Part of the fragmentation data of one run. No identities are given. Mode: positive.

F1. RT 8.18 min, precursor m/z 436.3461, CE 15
129.0378   27
131.0165   31
184.8889   100
193.0438   27
252.0482   27
271.2456   35
311.1193   29
324.8680   33
355.2757   71
359.9411   65
400.3354   31
401.3248   36
425.9424   33
436.3445   51

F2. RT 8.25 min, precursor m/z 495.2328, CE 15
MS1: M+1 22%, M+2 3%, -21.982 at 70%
127.0625   43
135.0704   49
146.9285   40
184.8890   28
200.8664   28
204.2620   85
213.9432   27
225.1011   25
244.8935   34
262.2506   34
292.2884   43
297.2454   37
302.2020   39
331.9858   40
333.9837   45
341.9227   30
345.8606   58
350.0842   33
355.1493   30
362.4467   61
381.9989   34
382.6614   55
387.3890   58
454.7004   51
459.3111   37
469.9866   36
471.0251   28
495.2361   100

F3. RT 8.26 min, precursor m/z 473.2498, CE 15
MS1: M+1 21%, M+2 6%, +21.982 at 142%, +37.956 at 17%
184.8860   100
194.9668   22
199.0280   42
258.9976   29
267.2028   35
276.0163   72
282.0591   35
303.0125   23
350.8329   23
364.2106   28
364.7881   26
366.0815   28
388.2266   35
389.1995   23
421.8232   40
437.3024   55
450.8312   34
473.2506   23

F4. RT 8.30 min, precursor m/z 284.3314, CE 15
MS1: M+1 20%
103.9248   8
114.9448   10
119.1215   6
123.0193   5
131.0271   6
138.1778   7
170.8917   7
173.9595   5
178.1146   5
193.9567   7
197.2008   6
198.1322   15
200.1551   6
201.1548   5
210.1487   5
216.0004   8
216.8879   5
224.9534   6
225.1556   7
228.1093   8
238.1105   6
240.1712   9
241.9115   5
244.2785   6
253.8390   8
259.0345   7
278.0222   7
284.3311   100

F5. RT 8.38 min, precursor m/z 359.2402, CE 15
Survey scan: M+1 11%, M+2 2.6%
117.0708   8
119.0855   6
120.0891   6
224.9050   13
240.2670   16
246.2295   10
300.7259   13
312.0808   8
320.2288   10
326.8405   8
338.1785   7
345.2047   8
359.2375   100

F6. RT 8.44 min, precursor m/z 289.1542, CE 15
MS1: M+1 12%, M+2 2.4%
107.0777   70
111.9316   72
114.0889   61
119.9191   67
123.0831   60
123.1151   61
147.1702   51
148.0086   49
154.8583   65
165.0848   54
169.1817   49
175.0613   53
175.8375   47
176.0962   53
181.1258   65
184.1247   56
204.9333   51
209.8680   75
211.1348   54
214.0938   56
215.9914   47
218.1402   100
220.1638   65
240.8729   56
244.1414   72
246.2432   63
274.2089   47
284.0718   47

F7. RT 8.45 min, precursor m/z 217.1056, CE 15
139.3023   52
148.3105   42
160.2182   100
169.9083   39
177.7238   61
188.1432   71
203.1439   66

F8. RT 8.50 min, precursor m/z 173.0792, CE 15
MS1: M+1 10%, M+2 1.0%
118.0635   46
125.1338   77
131.0600   71
132.0540   46
132.0829   51
133.0603   100
133.1015   57
158.0926   49
158.0977   97

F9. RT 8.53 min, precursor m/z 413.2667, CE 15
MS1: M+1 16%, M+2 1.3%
184.1022   29
211.0757   23
318.0630   52
323.1141   24
323.2749   32
342.2461   47
344.7331   23
413.2669   100

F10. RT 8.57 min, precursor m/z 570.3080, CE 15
105.1158   6
111.8581   5
123.9021   9
126.0321   5
127.0652   6
135.0939   7
151.8769   6
153.1256   5
155.0107   5
157.9414   5
216.9802   7
235.2092   9
295.9666   5
296.8825   7
333.1417   7
376.2616   5
390.1432   5
401.0611   9
404.3281   8
449.8670   7
454.7055   7
463.1468   9
474.4244   7
495.3564   6
503.0862   5
524.0988   6
526.6824   5
570.3096   100

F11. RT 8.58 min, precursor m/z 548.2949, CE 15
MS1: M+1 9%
106.1385   2
160.0822   3
192.0211   3
205.1925   3
259.1167   2
259.1930   2
285.9372   2
331.1818   3
338.8649   2
341.9514   5
343.1768   4
344.8042   5
345.0721   3
372.3008   2
372.9043   3
378.7284   3
381.1454   2
384.6995   3
408.0948   3
443.4427   3
454.0368   2
473.4858   4
479.2527   4
499.4544   4
510.2642   2
515.2788   3
541.6981   3
548.2964   100

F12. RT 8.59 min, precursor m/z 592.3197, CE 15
126.9741   47
144.9845   48
184.8867   83
214.8584   35
224.8783   35
246.8610   36
250.9720   35
252.8772   56
273.1639   41
287.1619   32
301.1598   100
313.1272   63
324.1678   32
326.8402   49
354.1605   63
392.8220   65
408.3554   35
424.8072   60
460.8029   40
478.4875   57
483.7945   67
496.3864   35
521.4481   48
545.4127   71
550.8107   59
571.4332   68
584.7887   62
592.3277   54

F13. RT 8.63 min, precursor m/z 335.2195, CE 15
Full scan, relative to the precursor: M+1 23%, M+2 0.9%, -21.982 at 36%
105.9230   36
109.0726   38
128.9585   53
137.0414   48
139.1224   47
157.9730   48
180.8917   35
184.8926   36
190.0966   38
205.9665   41
209.0187   62
222.1042   46
235.1496   46
239.1636   56
239.8222   58
277.1568   43
284.0505   40
287.0672   52
293.1938   58
297.8383   70
299.3103   100
307.0301   54
309.1028   40
312.8026   53
315.9066   64
319.3183   40
320.7180   40
323.9551   48

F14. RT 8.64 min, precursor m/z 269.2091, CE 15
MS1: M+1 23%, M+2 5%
137.1006   84
166.9277   51
169.1052   80
183.0928   24
187.0832   22
193.0970   30
201.0841   30
210.2215   34
215.1348   24
269.2107   100

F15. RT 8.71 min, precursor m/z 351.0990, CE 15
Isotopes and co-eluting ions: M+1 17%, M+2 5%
111.0253   65
113.9278   100
131.0528   71
136.1410   58
142.0514   65
158.0759   58
164.8826   61
167.9324   69
169.0714   60
175.0153   56
176.0024   84
180.9808   52
183.0891   52
187.1819   60
188.9882   55
190.9563   55
233.2602   55
252.9651   53
260.2783   76
260.9040   65
279.8397   56
284.8521   58
288.2137   76
302.0988   58
321.3706   84
334.2660   53
335.3417   56
337.8974   56

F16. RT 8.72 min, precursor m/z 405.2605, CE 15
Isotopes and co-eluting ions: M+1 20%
105.0670   7
146.0869   10
149.1328   13
163.0271   7
166.0773   13
170.9476   8
185.8923   8
236.0416   9
252.0204   11
258.8760   10
264.9644   7
282.8712   9
294.7991   10
295.2216   8
298.3471   14
326.2659   13
332.8941   17
333.1594   7
340.0782   9
348.1989   9
359.1681   9
360.1512   11
364.0187   10
375.9737   9
376.0973   12
384.0959   9
386.1879   7
405.2601   100

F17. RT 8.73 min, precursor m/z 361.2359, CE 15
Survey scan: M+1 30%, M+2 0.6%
163.0925   46
174.9853   41
184.8894   100
218.7869   89
232.1853   76
246.9798   41
259.2403   89
320.2288   68
321.2092   65
361.2330   46

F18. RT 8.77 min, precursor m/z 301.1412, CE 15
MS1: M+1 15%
125.1092   100
127.0135   57
135.0573   62
146.8926   60
164.1538   60
164.9192   60
165.1378   96
173.0501   75
178.8657   53
183.9516   57
184.1872   60
191.0258   60
192.9821   55
197.8364   58
204.1727   68
208.0386   53
210.0222   77
214.0231   100
252.9763   62
257.7521   62
260.1490   53
263.2851   58
283.1469   89
286.9407   58
287.2774   70
288.1187   57
294.7788   53
295.2368   53

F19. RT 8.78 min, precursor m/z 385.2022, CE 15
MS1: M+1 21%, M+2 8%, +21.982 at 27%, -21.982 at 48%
128.0439   4
135.0812   10
143.9889   5
147.8890   6
147.9993   9
172.9926   7
183.8977   5
184.8889   11
184.8955   15
184.9839   5
213.0134   5
236.9458   9
258.0852   4
274.2744   5
281.0441   5
296.3328   100
296.8009   4
306.0172   4
308.1013   5
313.1808   18
315.3191   6
317.1388   5
318.8458   6
322.8279   12
325.3269   4
329.1747   4
348.3495   6

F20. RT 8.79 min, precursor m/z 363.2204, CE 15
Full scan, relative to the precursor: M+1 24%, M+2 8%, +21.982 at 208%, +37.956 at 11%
127.0037   63
142.9665   37
164.9159   81
164.9268   100
219.0980   84
222.9001   44
240.1272   33
266.2865   91
297.1381   47
307.1076   49
327.8406   44
355.1551   58

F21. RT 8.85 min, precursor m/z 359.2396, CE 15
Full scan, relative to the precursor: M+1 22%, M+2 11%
147.0459   8
168.8985   5
179.1078   18
235.7329   11
244.8564   7
269.3015   10
281.1557   10
313.1967   7
324.8050   6
344.8081   4
346.0185   4
359.2404   100

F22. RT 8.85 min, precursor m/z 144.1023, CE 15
143.6225   100

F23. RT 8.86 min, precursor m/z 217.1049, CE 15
129.0659   30
136.8741   26
143.0771   100
149.1094   57
158.0597   72
160.0887   28
165.9961   35
202.1265   50
217.1068   59

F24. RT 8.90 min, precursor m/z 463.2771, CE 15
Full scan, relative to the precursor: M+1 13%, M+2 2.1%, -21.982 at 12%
106.9171   16
123.9410   11
162.0042   11
214.2502   12
219.0707   15
223.8338   16
226.0602   15
230.2520   12
240.2237   11
274.9731   11
277.9451   11
278.0074   10
285.7901   15
292.3012   18
313.8316   11
314.8310   11
315.6848   14
345.2339   15
353.8374   12
361.0560   12
385.7535   14
391.0985   12
391.8015   17
435.3466   11
437.2851   13
443.3965   15
445.1282   14
463.2797   100

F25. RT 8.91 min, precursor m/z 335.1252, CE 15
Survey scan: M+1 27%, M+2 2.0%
144.9250   81
154.9652   90
158.0292   58
164.8812   45
188.0799   100
217.8222   87
235.0290   61
277.7159   45
284.1004   87
289.1548   55
300.1509   74
302.1702   48
326.6897   71

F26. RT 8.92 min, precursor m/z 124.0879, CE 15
120.2472   44
124.0884   100

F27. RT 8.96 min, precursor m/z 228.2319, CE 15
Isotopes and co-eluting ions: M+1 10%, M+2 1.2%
108.9965   83
110.0415   88
113.9231   52
114.0364   55
114.1561   57
123.8486   36
128.0615   37
128.9146   35
140.0131   69
143.0903   35
144.0825   72
156.1480   46
163.1796   58
166.1115   54
168.1940   46
170.8258   46
176.1105   42
177.8899   45
188.9311   49
190.1264   62
191.8545   42
193.8271   46
197.9063   69
198.0560   40
201.9256   38
209.8330   52
222.8278   43
228.2340   100

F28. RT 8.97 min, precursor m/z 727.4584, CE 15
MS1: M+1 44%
127.0380   2
148.9641   2
185.0738   1
200.8645   3
252.8781   2
260.9476   1
273.1269   1
300.9798   1
306.0347   2
318.1801   1
391.1933   2
458.7818   1
487.5667   2
508.6949   2
534.6960   1
563.1775   2
569.5839   1
584.6946   2
608.9965   1
615.3629   2
617.1186   2
641.3485   5
648.8655   2
650.1122   2
668.2831   2
705.4106   2
712.2626   2
727.4581   100

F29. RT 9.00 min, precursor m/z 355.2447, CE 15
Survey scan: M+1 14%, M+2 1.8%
103.0777   16
137.8769   24
148.0852   22
162.9951   16
164.9317   19
167.9898   18
174.0636   32
255.2582   48
264.2791   27
287.1457   24
317.1490   25
327.8333   41
355.2465   100

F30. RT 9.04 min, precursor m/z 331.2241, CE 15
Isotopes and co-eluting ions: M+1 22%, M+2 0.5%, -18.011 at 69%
101.9833   32
110.1496   16
137.8302   22
184.7883   16
188.0656   18
188.1088   19
197.2008   16
201.9928   19
204.0574   17
205.0500   24
224.0071   16
242.2553   21
242.9753   19
244.8035   16
252.1140   22
258.7119   17
259.1295   24
259.7437   19
260.1413   17
267.8474   18
278.0536   20
280.6992   18
282.2063   16
319.9042   18
324.7639   19
327.1218   18
329.2231   20
331.2249   100

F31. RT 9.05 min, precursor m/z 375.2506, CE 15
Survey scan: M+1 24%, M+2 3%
110.9070   7
128.0455   4
133.9674   4
182.0823   3
183.0941   2
184.8875   3
206.9072   3
227.0969   2
231.0905   2
249.1159   2
250.1539   2
257.0456   2
261.8791   2
270.2845   3
284.8492   3
302.1829   2
306.0406   2
306.9654   3
311.0851   2
311.7478   4
317.2101   2
333.3432   4
336.1311   2
354.2474   2
357.8104   2
358.2084   4
375.2507   100

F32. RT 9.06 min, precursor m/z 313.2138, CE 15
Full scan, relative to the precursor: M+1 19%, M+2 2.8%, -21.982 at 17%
122.9446   36
131.0844   15
162.1271   21
192.1128   12
218.1561   24
218.9621   15
275.2253   17
297.2601   15
299.0347   15
313.2136   100

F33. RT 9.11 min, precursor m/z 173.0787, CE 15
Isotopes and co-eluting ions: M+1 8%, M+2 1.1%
131.0625   67
133.0821   86
136.1271   44
142.0734   51
144.0806   47
144.9097   58
149.1086   100
158.0951   35

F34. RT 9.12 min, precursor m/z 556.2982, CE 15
128.9553   52
144.9310   61
158.0184   49
158.0330   22
164.9197   26
173.0744   43
184.8910   53
200.8591   23
212.0739   42
218.8783   39
229.2151   32
240.9158   44
288.9092   27
312.8771   22
349.1780   36
361.2042   25
366.1653   51
380.8252   22
382.8258   38
426.7723   25
476.2773   26
483.7552   26
485.3767   29
496.6991   48
527.4879   27
533.4026   29
535.2316   26
556.2939   100

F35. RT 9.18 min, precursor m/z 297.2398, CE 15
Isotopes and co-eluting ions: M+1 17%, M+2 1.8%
105.0664   14
108.1143   10
112.9134   9
117.8378   14
118.0825   10
121.8573   10
161.8300   9
166.8007   10
172.9254   10
177.8755   9
178.0574   9
199.7809   9
204.8949   13
209.7791   13
213.9303   13
221.9027   11
223.1441   11
228.0320   10
231.8100   13
239.7872   10
247.2799   10
259.2931   10
265.8092   11
266.3247   13
272.1290   13
294.1598   12
294.9137   9
297.2390   100

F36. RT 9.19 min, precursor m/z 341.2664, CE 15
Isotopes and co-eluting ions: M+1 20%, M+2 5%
136.9131   3
149.1196   2
150.1782   5
176.0265   3
194.0347   3
201.1126   3
220.0308   3
225.0863   3
254.2012   3
258.1575   4
262.9005   3
268.8410   3
280.1693   3
281.1643   4
285.8978   2
289.2261   3
289.9133   4
298.2769   3
304.8598   3
317.0920   3
327.2172   4
328.8809   9
339.6803   3
341.2667   100

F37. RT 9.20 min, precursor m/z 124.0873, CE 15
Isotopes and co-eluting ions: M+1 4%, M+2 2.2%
124.0871   100
124.5663   80

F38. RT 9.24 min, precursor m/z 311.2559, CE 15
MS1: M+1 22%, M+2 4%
112.9131   39
123.8792   38
138.0696   50
138.9811   58
163.0509   40
173.1210   68
184.8865   39
187.0983   69
190.0106   36
191.8767   52
205.8762   41
222.0513   40
226.7763   35
235.0422   47
241.7542   52
257.7912   35
261.0361   42
265.0545   53
276.7807   47
282.1968   39
284.8415   45
285.1453   53
290.7346   38
294.9839   58
297.2051   56
297.9203   40
298.7116   45
311.2605   100

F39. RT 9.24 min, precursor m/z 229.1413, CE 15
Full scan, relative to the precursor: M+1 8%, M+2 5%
108.0705   29
117.0547   19
119.0704   14
130.0686   17
142.0844   21
149.0887   21
156.8788   19
156.9213   17
161.1057   11
173.0741   11
174.1313   33
183.0923   13
184.1013   14
188.0979   11
211.0503   34
211.0848   17
211.1519   20
212.1228   11
213.0935   12
222.2817   12
229.1441   100

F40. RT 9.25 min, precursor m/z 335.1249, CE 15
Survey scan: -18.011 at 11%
129.0658   37
134.0982   42
135.0023   47
162.1004   27
169.0793   29
180.2268   32
182.8949   23
184.8871   40
198.8677   42
202.9731   63
218.2172   24
235.1293   32
236.9883   31
239.0869   27
246.7338   45
263.1622   24
264.7019   39
270.0295   24
277.1882   39
279.1290   23
281.1336   44
284.9889   100
296.1485   24
300.9823   24
304.0815   42
308.0622   47
335.1234   24

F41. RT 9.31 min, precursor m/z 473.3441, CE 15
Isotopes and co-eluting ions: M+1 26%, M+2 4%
136.0404   2
154.9696   2
185.8929   2
186.8943   4
195.0369   2
200.8587   2
202.8608   3
215.0603   2
216.0999   3
220.0203   2
223.1267   2
269.1509   2
273.0878   2
317.0724   2
321.1211   2
322.8603   2
344.8114   2
349.0354   2
358.1485   2
369.1992   3
371.1446   2
395.0948   2
416.3737   2
428.3048   1
465.2250   2
473.3445   100

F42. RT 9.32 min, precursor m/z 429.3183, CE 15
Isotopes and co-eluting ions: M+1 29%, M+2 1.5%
109.1030   2
137.1337   2
157.9555   1
158.9645   7
164.9304   1
174.1021   1
184.8844   1
184.8918   1
186.9121   1
191.0294   1
214.0454   1
223.7404   2
226.9530   1
231.0950   2
246.1130   1
261.7992   1
293.0775   1
294.0962   4
310.0834   1
316.7787   1
341.2479   1
382.1803   1
383.1722   1
429.3180   100

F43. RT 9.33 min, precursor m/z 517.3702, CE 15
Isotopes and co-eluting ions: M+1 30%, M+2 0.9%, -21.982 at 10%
100.9412   14
117.9684   20
144.9307   14
149.0555   17
151.1499   28
184.0351   16
184.8903   94
186.8874   15
216.1053   17
218.8587   13
224.8833   17
230.8708   13
238.9906   21
241.9901   15
245.1197   25
263.1049   16
281.0510   15
282.0451   16
315.1916   22
327.2518   19
340.8661   27
380.7981   19
394.3456   35
404.2940   14
404.8242   17
448.3150   22
484.5009   17
517.3765   100

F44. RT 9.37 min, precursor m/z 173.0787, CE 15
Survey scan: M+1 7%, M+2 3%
101.0887   46
104.8549   100
104.9478   38
106.9600   40
116.0628   58
116.1159   38
125.8627   54
125.9278   58
130.0730   56
132.0816   38
132.1406   52
134.9414   60
135.9794   44
136.0863   42
136.1253   69
144.0772   96
147.0820   37
149.0553   48
151.9800   65
155.8049   67
156.1273   96
161.0298   50
164.1227   40
165.1999   44
168.9173   54
168.9684   46
169.1126   40
169.7963   40

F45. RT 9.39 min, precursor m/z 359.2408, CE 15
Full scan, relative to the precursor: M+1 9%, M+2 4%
110.0194   18
153.0280   6
158.9619   7
164.9213   9
172.8396   6
175.1389   14
184.8872   5
238.0944   6
239.1461   7
255.1564   6
272.2337   7
306.7816   11
359.2358   97
359.2446   100

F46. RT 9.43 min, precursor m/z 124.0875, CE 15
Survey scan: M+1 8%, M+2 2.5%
103.9669   36
106.0421   100
112.0742   36
115.0597   54
120.9840   50
124.0894   33

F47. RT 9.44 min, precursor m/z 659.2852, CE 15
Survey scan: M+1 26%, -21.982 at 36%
184.8889   4
247.0565   2
252.8746   4
269.1402   3
285.1143   3
320.8623   3
334.3311   2
342.8142   2
344.8110   3
354.8196   2
398.8178   2
401.9971   2
408.9947   5
419.7809   4
425.1783   2
455.0547   2
457.2720   3
475.3373   2
478.5137   3
496.3489   3
503.5943   4
526.8359   3
528.4499   4
551.3234   4
590.1379   5
600.5717   2
648.9561   3
659.2873   100

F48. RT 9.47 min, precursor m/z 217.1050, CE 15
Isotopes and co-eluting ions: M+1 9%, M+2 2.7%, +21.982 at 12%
115.0528   39
133.0909   64
149.0720   34
158.0638   32
160.0884   36
163.0509   45
165.0707   45
168.9843   82
174.0782   70
175.1074   36
176.1166   80
181.9212   36
187.0860   89
204.0861   48
205.0925   39
217.1049   100

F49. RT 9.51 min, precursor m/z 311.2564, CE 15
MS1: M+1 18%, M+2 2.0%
102.0193   6
113.0014   5
116.0485   4
156.9820   6
159.9116   4
166.9575   4
189.8257   6
196.1008   6
209.8092   5
213.8214   5
230.1665   5
236.0520   8
236.9072   7
239.9091   11
240.7909   8
243.3069   4
248.8121   4
249.7886   10
253.0948   8
255.7769   4
260.2911   5
274.1041   5
282.1223   7
286.0677   5
287.7797   6
291.8258   7
303.8919   7
311.2551   100

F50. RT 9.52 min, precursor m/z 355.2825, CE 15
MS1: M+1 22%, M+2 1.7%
126.9742   3
153.1287   2
154.1302   1
160.0354   2
160.9053   1
184.8897   1
211.0423   2
222.9068   3
231.1026   3
247.3009   2
252.1094   1
254.0901   2
277.7818   2
284.9911   1
290.1668   3
291.9118   1
292.1806   1
297.1655   2
300.1811   1
301.1116   2
314.2191   1
325.1357   1
337.9456   1
341.3495   2
344.3237   1
346.8692   1
353.4201   2
355.2837   100

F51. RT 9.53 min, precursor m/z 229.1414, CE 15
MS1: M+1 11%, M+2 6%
119.0759   25
133.0906   25
151.0971   21
174.1287   25
189.0061   21
212.2366   49
213.1179   69
229.1412   100

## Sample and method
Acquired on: Waters SYNAPT G2-S
